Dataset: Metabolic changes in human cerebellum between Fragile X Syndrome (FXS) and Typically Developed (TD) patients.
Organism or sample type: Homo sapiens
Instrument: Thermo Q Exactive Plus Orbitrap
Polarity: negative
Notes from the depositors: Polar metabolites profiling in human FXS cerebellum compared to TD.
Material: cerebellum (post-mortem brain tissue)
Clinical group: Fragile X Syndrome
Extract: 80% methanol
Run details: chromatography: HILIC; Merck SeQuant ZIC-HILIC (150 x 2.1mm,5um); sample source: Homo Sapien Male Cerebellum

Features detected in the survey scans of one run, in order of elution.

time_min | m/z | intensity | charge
9.12 | 201.113 | 2.4e4 | -
9.14 | 426.023 | 1.7e5 | 1
9.14 | 239.871 | 7.5e4 | -
9.14 | 152.923 | 3.2e4 | -
9.14 | 295.020 | 2.6e4 | -
9.14 | 196.909 | 2.3e4 | -
9.14 | 404.105 | 2.1e4 | 1
9.14 | 190.017 | 2.1e4 | -
9.14 | 142.050 | 2.0e4 | -
9.14 | 339.796 | 1.9e4 | -
9.16 | 133.013 | 4.6e4 | -
9.16 | 264.946 | 4.3e4 | -
9.16 | 96.976 | 3.0e4 | -
9.16 | 334.798 | 2.3e4 | -
9.19 | 92.928 | 1.4e5 | -
9.19 | 136.891 | 1.1e5 | -
9.19 | 487.101 | 1.0e5 | 1
9.19 | 156.920 | 4.3e4 | -
9.19 | 141.055 | 2.1e4 | -
9.19 | 280.104 | 2.0e4 | -
9.19 | 111.008 | 1.9e4 | -
9.19 | 230.114 | 8.3e4 | 1
9.21 | 274.105 | 1.1e5 | -
9.21 | 74.992 | 3.9e4 | -
9.21 | 338.795 | 3.5e4 | -
9.21 | 140.965 | 2.8e4 | -
9.24 | 261.038 | 4.4e4 | -
9.24 | 206.046 | 3.6e4 | -
9.24 | 242.883 | 2.3e4 | -
9.24 | 323.029 | 3.4e4 | 1
9.26 | 129.018 | 6.9e4 | -
9.26 | 122.966 | 5.1e4 | -
9.26 | 190.858 | 4.4e4 | -
9.26 | 164.863 | 2.3e4 | -
9.26 | 243.099 | 2.1e4 | -
9.26 | 247.093 | 2.1e4 | -
9.26 | 298.070 | 1.9e4 | -
9.27 | 256.846 | 2.2e4 | -
9.29 | 163.062 | 4.5e4 | -
9.29 | 95.984 | 3.4e4 | -
9.29 | 164.954 | 2.6e4 | -
9.29 | 174.915 | 2.3e4 | -
9.29 | 132.899 | 2.2e4 | -
9.29 | 108.019 | 2.1e4 | -
9.31 | 606.075 | 1.2e5 | 1
9.31 | 240.888 | 4.6e4 | -
9.31 | 340.796 | 3.4e4 | -
9.31 | 188.939 | 2.9e4 | -
9.31 | 214.908 | 2.3e4 | -
9.31 | 613.141 | 2.2e4 | 1
9.31 | 244.906 | 1.9e4 | -
9.34 | 258.039 | 1.3e5 | 1
9.34 | 135.894 | 4.6e4 | -
9.34 | 201.906 | 4.5e4 | -
9.34 | 138.909 | 4.4e4 | -
9.34 | 216.869 | 4.0e4 | -
9.34 | 214.898 | 2.8e4 | -
9.34 | 182.931 | 2.4e4 | -
9.34 | 130.925 | 2.3e4 | -
9.34 | 302.534 | 2.2e4 | -
9.34 | 194.876 | 2.1e4 | -
9.36 | 116.930 | 8.9e4 | -
9.36 | 200.895 | 7.1e4 | -
9.36 | 162.959 | 4.3e4 | -
9.36 | 204.913 | 4.0e4 | -
9.36 | 256.862 | 3.2e4 | -
9.36 | 97.028 | 2.8e4 | -
9.36 | 170.081 | 2.0e4 | -
9.36 | 260.089 | 2.0e4 | -
9.38 | 182.864 | 2.7e4 | -
9.38 | 228.932 | 2.6e4 | -
9.38 | 144.915 | 2.2e4 | -
9.38 | 166.858 | 2.1e4 | -
9.38 | 253.050 | 2.1e4 | -
9.41 | 137.035 | 3.5e4 | -
9.41 | 166.957 | 2.9e4 | -
9.43 | 116.923 | 3.6e4 | -
9.43 | 126.030 | 3.0e4 | -
9.43 | 122.024 | 3.0e4 | -
9.43 | 229.083 | 2.0e4 | -
9.46 | 250.947 | 9.4e4 | 1
9.46 | 202.890 | 2.9e4 | -
9.48 | 78.958 | 1.7e5 | -
9.48 | 74.992 | 4.5e4 | -
9.48 | 260.999 | 4.3e4 | -
9.48 | 171.040 | 3.6e4 | -
9.48 | 347.040 | 2.4e4 | -
9.48 | 267.958 | 2.4e4 | -
9.48 | 168.910 | 2.4e4 | -
9.49 | 232.130 | 2.2e4 | -
9.51 | 134.912 | 4.9e4 | -
9.51 | 279.930 | 3.2e4 | -
9.51 | 235.924 | 2.7e4 | -
9.51 | 127.039 | 2.0e4 | -
9.51 | 202.119 | 2.0e4 | -
9.53 | 143.915 | 1.6e5 | -
9.53 | 116.931 | 9.2e4 | -
9.53 | 161.993 | 7.0e4 | -
9.53 | 303.013 | 6.9e4 | 1
9.53 | 281.031 | 5.1e4 | -
9.53 | 215.937 | 3.1e4 | -
9.53 | 110.999 | 3.0e4 | -
9.53 | 122.032 | 2.8e4 | -
9.53 | 235.914 | 2.4e4 | -
9.53 | 199.097 | 2.3e4 | -
9.53 | 351.100 | 2.6e4 | 1
9.55 | 146.965 | 2.0e5 | -
9.55 | 100.984 | 1.6e5 | -
9.55 | 201.986 | 6.8e4 | -
9.55 | 213.942 | 6.1e4 | -
9.55 | 229.012 | 2.9e4 | -
9.55 | 217.960 | 2.9e4 | -
9.55 | 216.869 | 2.7e4 | -
9.58 | 115.039 | 1.3e5 | -
9.58 | 239.937 | 7.2e4 | -
9.58 | 233.078 | 3.1e4 | -
9.58 | 257.922 | 2.9e4 | -
9.58 | 223.994 | 2.7e4 | -
9.58 | 150.066 | 2.5e4 | -
9.58 | 220.101 | 2.1e4 | -
9.58 | 245.114 | 4.4e4 | 1
9.60 | 272.883 | 5.3e4 | -
9.60 | 166.956 | 2.4e4 | -
9.63 | 218.974 | 2.4e4 | -
9.65 | 107.035 | 1.1e5 | -
9.65 | 132.056 | 8.0e4 | -
9.65 | 163.061 | 3.5e4 | -
9.65 | 201.051 | 2.4e4 | -
9.65 | 262.964 | 2.1e4 | -
9.65 | 138.019 | 2.0e4 | -
9.68 | 84.008 | 1.9e5 | -
9.68 | 115.002 | 1.4e5 | -
9.68 | 192.911 | 7.8e4 | -
9.68 | 196.902 | 6.0e4 | -
9.68 | 103.002 | 5.1e4 | -
9.68 | 261.979 | 4.7e4 | -
9.68 | 274.969 | 4.6e4 | -
9.68 | 237.988 | 3.8e4 | -
9.68 | 355.041 | 3.3e4 | -
9.68 | 342.057 | 3.0e4 | -
9.68 | 231.135 | 2.7e4 | -
9.68 | 183.138 | 2.2e4 | -
9.68 | 207.044 | 2.1e4 | -
9.68 | 148.990 | 1.9e4 | -
9.70 | 215.032 | 8.8e4 | -
9.70 | 296.966 | 6.9e4 | -
9.70 | 335.064 | 6.5e4 | -
9.70 | 116.923 | 5.2e4 | -
9.70 | 236.971 | 5.1e4 | -
9.70 | 183.967 | 3.7e4 | -
9.70 | 259.971 | 3.1e4 | -
9.70 | 320.075 | 2.7e4 | -
9.70 | 276.965 | 2.3e4 | -
9.70 | 151.039 | 2.1e4 | -
9.71 | 252.986 | 3.5e4 | -
9.71 | 322.946 | 2.3e4 | -
9.73 | 201.037 | 1.7e5 | -
9.73 | 147.029 | 8.3e4 | -
9.73 | 280.979 | 8.3e4 | -
9.73 | 219.062 | 5.6e4 | -
9.73 | 324.946 | 3.8e4 | 1
9.73 | 241.030 | 3.5e4 | -
9.73 | 217.029 | 3.2e4 | -
9.73 | 193.035 | 2.9e4 | -
9.73 | 318.948 | 2.9e4 | -
9.73 | 320.946 | 2.3e4 | -
9.73 | 336.971 | 2.3e4 | -
9.73 | 300.018 | 2.1e4 | -
9.73 | 486.001 | 2.1e4 | -
9.73 | 482.999 | 2.0e4 | -
9.73 | 453.018 | 2.0e4 | -
9.73 | 484.999 | 2.8e4 | -
9.75 | 276.987 | 1.4e5 | -
9.75 | 432.985 | 1.1e5 | 1
9.75 | 225.061 | 7.9e4 | -
9.75 | 170.996 | 7.6e4 | -
9.75 | 130.050 | 7.0e4 | -
9.75 | 99.007 | 4.9e4 | -
9.75 | 116.932 | 4.7e4 | -
9.75 | 487.000 | 4.3e4 | -
9.75 | 232.990 | 4.2e4 | -
9.75 | 354.935 | 3.8e4 | -
9.75 | 139.006 | 3.3e4 | -
9.75 | 154.061 | 3.2e4 | -
9.75 | 321.947 | 3.2e4 | -
9.75 | 141.018 | 3.1e4 | -
9.75 | 484.000 | 3.0e4 | -
9.75 | 481.001 | 2.9e4 | -
9.75 | 246.073 | 2.8e4 | -
9.75 | 159.029 | 2.6e4 | -
9.75 | 196.909 | 2.5e4 | -
9.75 | 253.984 | 2.3e4 | -
9.75 | 217.012 | 2.3e4 | -
9.75 | 195.050 | 2.3e4 | -
9.75 | 276.980 | 1.2e5 | -
9.75 | 263.039 | 4.7e4 | -
9.77 | 299.015 | 1.9e5 | -
9.77 | 259.022 | 1.6e5 | -
9.77 | 231.098 | 1.6e5 | 1
9.77 | 234.976 | 1.1e5 | -
9.77 | 221.060 | 9.7e4 | 1
9.77 | 174.946 | 9.3e4 | -
9.77 | 191.019 | 7.7e4 | -
9.77 | 415.029 | 5.1e4 | 1
9.77 | 320.997 | 4.0e4 | -
9.77 | 334.948 | 3.6e4 | -
9.77 | 125.023 | 3.6e4 | -
9.77 | 314.989 | 3.5e4 | -
9.77 | 242.960 | 3.4e4 | -
9.77 | 72.992 | 3.2e4 | -
9.77 | 140.071 | 3.2e4 | -
9.77 | 439.959 | 2.8e4 | -
9.77 | 452.913 | 2.7e4 | -
9.77 | 163.024 | 2.6e4 | -
9.77 | 500.092 | 2.3e4 | -
9.77 | 220.101 | 2.2e4 | -
9.77 | 424.872 | 2.0e4 | -
9.78 | 440.957 | 5.2e4 | 1
9.78 | 438.957 | 3.4e4 | -
9.78 | 434.960 | 2.6e4 | -
9.78 | 415.040 | 2.2e4 | -
9.80 | 135.029 | 1.9e5 | -
9.80 | 71.012 | 7.3e4 | -
9.80 | 118.932 | 6.4e4 | -
9.80 | 321.064 | 5.9e4 | -
9.80 | 308.058 | 5.8e4 | 1
9.80 | 377.990 | 4.9e4 | 1
9.80 | 170.938 | 4.7e4 | -
9.80 | 116.923 | 4.4e4 | -
9.80 | 111.008 | 3.6e4 | -
9.80 | 430.930 | 3.3e4 | -
9.80 | 418.974 | 2.4e4 | -
9.80 | 260.125 | 2.3e4 | -
9.80 | 248.973 | 2.3e4 | -
9.80 | 278.997 | 2.1e4 | -
9.80 | 437.958 | 3.3e4 | -
9.82 | 176.935 | 1.8e5 | -
9.82 | 132.056 | 1.6e5 | -
9.82 | 148.051 | 8.0e4 | -
9.82 | 120.055 | 6.8e4 | -
9.82 | 121.051 | 5.4e4 | -
9.82 | 298.046 | 5.3e4 | -
9.82 | 207.014 | 4.6e4 | -
9.82 | 336.888 | 4.0e4 | -
9.82 | 82.953 | 2.1e4 | -
9.85 | 126.948 | 6.6e4 | -
9.85 | 198.893 | 6.2e4 | -
9.85 | 144.959 | 6.1e4 | -
9.85 | 100.932 | 5.5e4 | -
9.85 | 179.884 | 4.1e4 | -
9.85 | 230.945 | 4.0e4 | -
9.85 | 233.939 | 5.8e4 | -
9.87 | 120.065 | 1.0e5 | -
9.87 | 194.900 | 9.2e4 | -
9.87 | 314.906 | 8.7e4 | -
9.87 | 274.872 | 8.4e4 | -
9.87 | 116.931 | 7.3e4 | -
9.87 | 215.936 | 5.0e4 | -
9.87 | 133.021 | 3.9e4 | -
9.87 | 138.019 | 2.4e4 | -
9.87 | 234.943 | 2.1e4 | -
9.87 | 356.882 | 1.9e4 | -
9.89 | 445.053 | 9.6e4 | 1
9.89 | 91.029 | 7.1e4 | -
9.89 | 163.061 | 6.2e4 | -
9.89 | 254.913 | 3.5e4 | -
9.89 | 358.948 | 3.1e4 | -
9.89 | 98.973 | 2.1e4 | -
9.89 | 234.938 | 1.9e4 | -
9.90 | 412.883 | 2.6e4 | -
9.90 | 388.959 | 2.4e4 | -
9.92 | 289.033 | 1.2e5 | 1
9.92 | 505.989 | 3.3e4 | -
9.92 | 116.923 | 3.2e4 | -
9.92 | 198.898 | 3.1e4 | -
9.92 | 115.050 | 2.1e4 | -
9.92 | 176.889 | 2.0e4 | -
9.92 | 409.146 | 2.0e4 | -
9.92 | 423.162 | 1.9e4 | -
9.92 | 288.977 | 1.9e4 | -
9.94 | 250.856 | 5.5e4 | -
9.94 | 316.854 | 3.8e4 | -
9.94 | 292.924 | 3.0e4 | -
9.94 | 159.964 | 2.3e4 | -
9.95 | 434.864 | 1.9e4 | -
9.97 | 136.961 | 4.8e4 | -
9.97 | 203.067 | 3.2e4 | -
9.97 | 274.141 | 2.5e4 | -
9.97 | 352.861 | 2.4e4 | -
9.99 | 296.820 | 1.0e5 | 1
9.99 | 198.917 | 4.7e4 | -
9.99 | 306.940 | 4.1e4 | -
9.99 | 150.001 | 2.0e4 | -
10.00 | 294.831 | 1.3e5 | -
10.02 | 84.008 | 1.8e5 | -
10.02 | 250.866 | 5.8e4 | -
10.02 | 136.050 | 5.0e4 | -
10.02 | 232.902 | 4.8e4 | -
10.02 | 122.035 | 4.3e4 | -
10.02 | 134.035 | 4.2e4 | -
10.02 | 220.899 | 3.8e4 | -
10.02 | 136.948 | 3.5e4 | -
10.02 | 183.138 | 2.5e4 | -
10.02 | 107.024 | 2.4e4 | -
10.02 | 274.844 | 2.3e4 | -
10.02 | 138.909 | 2.2e4 | -
10.04 | 217.853 | 1.3e5 | -
10.04 | 118.950 | 8.3e4 | -
10.04 | 172.894 | 4.9e4 | -
10.04 | 295.831 | 2.9e4 | -
10.04 | 292.837 | 2.6e4 | -
10.04 | 93.016 | 2.4e4 | -
10.04 | 260.892 | 2.3e4 | -
10.04 | 560.141 | 2.1e4 | 1
10.04 | 96.976 | 2.1e4 | -
10.06 | 214.859 | 5.8e4 | -
10.06 | 238.910 | 4.5e4 | -
10.06 | 171.897 | 3.8e4 | -
10.06 | 210.892 | 3.7e4 | -
10.06 | 121.051 | 3.2e4 | -
10.06 | 107.049 | 3.2e4 | -
10.06 | 348.843 | 3.0e4 | -
10.06 | 72.008 | 2.6e4 | -
10.06 | 143.034 | 2.5e4 | -
10.06 | 286.013 | 2.4e4 | -
10.06 | 147.067 | 2.4e4 | -
10.06 | 236.874 | 2.4e4 | -
10.06 | 100.003 | 2.0e4 | -
10.09 | 170.899 | 1.2e5 | -
10.09 | 150.066 | 5.0e4 | -
10.09 | 130.040 | 3.3e4 | -
10.09 | 97.028 | 3.2e4 | -
10.09 | 252.862 | 2.8e4 | -
10.11 | 101.059 | 1.3e5 | -
10.11 | 111.044 | 2.5e4 | -
10.11 | 127.039 | 2.0e4 | -
10.11 | 216.869 | 2.0e4 | -
10.14 | 565.048 | 1.0e5 | 1
10.14 | 214.879 | 5.9e4 | -
10.14 | 272.848 | 4.2e4 | -
10.14 | 236.887 | 3.5e4 | -
10.14 | 180.951 | 2.8e4 | -
10.14 | 118.040 | 2.8e4 | -
10.14 | 370.825 | 2.3e4 | -
10.14 | 181.946 | 2.1e4 | -
10.14 | 276.866 | 2.0e4 | -
10.16 | 289.116 | 7.5e4 | 1
10.19 | 158.943 | 7.8e4 | -
10.19 | 90.026 | 2.9e4 | -
10.19 | 124.050 | 2.8e4 | -
10.21 | 126.030 | 2.2e4 | -
10.21 | 93.016 | 2.0e4 | -
10.21 | 74.989 | 2.0e4 | -
10.21 | 211.170 | 2.0e4 | -
10.24 | 184.985 | 4.0e4 | -
10.24 | 152.923 | 2.8e4 | -
10.24 | 199.097 | 2.6e4 | -
10.26 | 210.882 | 2.3e4 | -
10.26 | 384.033 | 2.3e4 | -
10.28 | 134.894 | 1.9e5 | -
10.28 | 174.917 | 3.6e4 | -
10.28 | 116.923 | 3.0e4 | -
10.28 | 213.143 | 2.3e4 | -
10.28 | 133.065 | 2.0e4 | -
10.28 | 246.825 | 2.0e4 | -
10.31 | 107.035 | 1.8e5 | -
10.31 | 241.012 | 1.5e5 | 1
10.31 | 132.056 | 1.2e5 | -
10.31 | 196.903 | 4.3e4 | -
10.31 | 150.066 | 4.1e4 | -
10.31 | 182.988 | 3.5e4 | -
10.31 | 95.984 | 3.3e4 | -
10.31 | 194.901 | 3.2e4 | -
10.31 | 155.070 | 2.6e4 | -
10.31 | 357.000 | 2.6e4 | -
10.33 | 145.050 | 9.3e4 | -
10.33 | 358.948 | 4.3e4 | -
10.33 | 187.061 | 2.7e4 | -
10.33 | 72.008 | 2.6e4 | -
10.33 | 183.102 | 2.0e4 | -
10.36 | 115.039 | 1.5e5 | -
10.36 | 234.838 | 3.1e4 | -
10.36 | 218.852 | 3.0e4 | -
10.36 | 239.996 | 2.9e4 | -
10.36 | 110.999 | 2.5e4 | -
10.36 | 578.978 | 2.5e4 | 1
10.36 | 126.055 | 2.2e4 | -
10.36 | 164.954 | 2.2e4 | -
10.38 | 425.081 | 9.2e4 | 1
10.38 | 151.539 | 3.0e4 | -
10.38 | 402.064 | 2.4e4 | -
10.38 | 172.141 | 2.3e4 | -
10.41 | 615.260 | 3.2e4 | 1
10.41 | 484.993 | 2.5e4 | -
10.41 | 220.178 | 2.5e4 | -
10.41 | 135.029 | 2.2e4 | -
10.41 | 244.046 | 2.1e4 | -
10.41 | 401.014 | 9.5e4 | 1
10.41 | 423.043 | 6.9e4 | 1
10.41 | 629.276 | 3.7e4 | 1
